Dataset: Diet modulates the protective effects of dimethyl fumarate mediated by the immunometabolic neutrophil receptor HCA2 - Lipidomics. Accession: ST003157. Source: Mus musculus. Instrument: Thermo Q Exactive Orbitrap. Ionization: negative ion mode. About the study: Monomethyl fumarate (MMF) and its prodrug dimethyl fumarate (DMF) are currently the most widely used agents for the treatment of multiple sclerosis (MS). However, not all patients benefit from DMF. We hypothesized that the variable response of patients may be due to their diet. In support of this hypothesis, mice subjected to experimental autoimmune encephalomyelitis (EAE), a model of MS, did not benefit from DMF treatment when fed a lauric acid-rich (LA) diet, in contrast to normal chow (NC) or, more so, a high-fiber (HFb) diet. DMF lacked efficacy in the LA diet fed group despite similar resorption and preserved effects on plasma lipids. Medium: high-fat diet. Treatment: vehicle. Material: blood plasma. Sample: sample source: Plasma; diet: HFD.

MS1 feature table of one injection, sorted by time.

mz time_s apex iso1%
1686.866 895 2.5e5 86
1051.609 895 2.3e5 -
1273.776 895 1.7e5 -
1079.636 895 1.2e5 -
941.638 895 1.2e5 -
1815.583 895 9.4e4 -
1341.761 895 8.5e4 -
788.619 895 8.3e4 -
664.589 898 5.8e5 -
874.596 898 1.6e5 -
1647.302 898 1.5e5 -
1187.585 898 1.3e5 97
1146.614 898 1.3e5 -
315.042 898 7.7e4 -
902.611 902 6.9e5 52
1644.337 902 6.0e5 99
774.602 902 5.4e5 53
970.598 902 4.5e5 45
592.568 902 4.2e5 34
1780.309 902 3.5e5 99
1916.283 902 2.6e5 92
1038.586 902 2.4e5 50
928.628 902 2.2e5 54
624.594 902 1.9e5 -
800.618 902 1.6e5 53
1106.572 902 1.5e5 69
996.615 902 1.5e5 -
775.549 902 1.1e5 -
1686.308 905 7.2e5 95
638.573 905 6.7e5 36
1754.295 905 5.9e5 108
1712.324 905 4.4e5 118
821.632 905 4.2e5 45
822.565 905 3.7e5 61
863.686 905 3.5e5 51
1890.269 905 3.4e5 105
864.613 905 3.2e5 60
1279.825 905 3.2e5 -
1848.297 905 2.9e5 104
889.620 905 2.9e5 -
1958.255 905 2.7e5 111
1049.641 905 2.2e5 52
1052.611 905 2.0e5 63
984.626 905 2.0e5 -
890.553 905 2.0e5 -
875.689 905 1.9e5 -
846.679 905 1.6e5 -
1093.581 905 1.6e5 62
1984.264 905 1.5e5 110
1120.598 905 1.5e5 60
1029.604 905 1.3e5 -
1324.558 905 1.1e5 -
1826.250 905 1.0e5 -
961.619 905 1.0e5 -
839.631 905 9.3e4 -
2052.258 905 9.0e4 -
886.752 905 7.8e4 -
655.564 905 7.1e4 -
1165.580 905 6.7e4 -
2120.231 905 6.6e4 -
1618.321 908 7.6e5 105
916.568 908 6.8e5 52
830.674 908 6.1e5 -
1239.584 908 5.7e5 54
984.556 908 5.1e5 61
1822.279 908 4.2e5 125
876.682 908 4.1e5 -
1567.252 908 3.3e5 112
1052.542 908 3.1e5 48
913.669 908 3.1e5 69
981.654 908 2.5e5 51
1025.595 908 2.4e5 50
957.607 908 2.3e5 64
2027.248 908 2.2e5 53
802.562 908 2.2e5 45
1185.614 908 2.0e5 55
1117.628 908 1.8e5 87
1161.569 908 1.5e5 47
1188.516 908 1.3e5 -
2094.229 908 1.2e5 136
1321.588 908 9.8e4 -
958.539 908 9.6e4 -
2164.215 908 8.9e4 -
1307.572 911 3.8e5 59
1375.559 911 2.7e5 66
883.692 911 2.1e5 57
1120.529 911 2.1e5 65
734.631 911 1.6e5 -
1253.602 911 1.5e5 56
938.784 911 1.4e5 -
804.576 911 1.4e5 -
980.622 911 1.3e5 -
1229.555 911 1.1e5 60
726.628 911 1.0e5 -
892.649 911 9.8e4 -
1297.542 911 9.5e4 -
1389.576 911 9.5e4 -
1256.502 911 9.0e4 -
990.650 914 6.2e5 50
1102.851 914 4.2e5 73
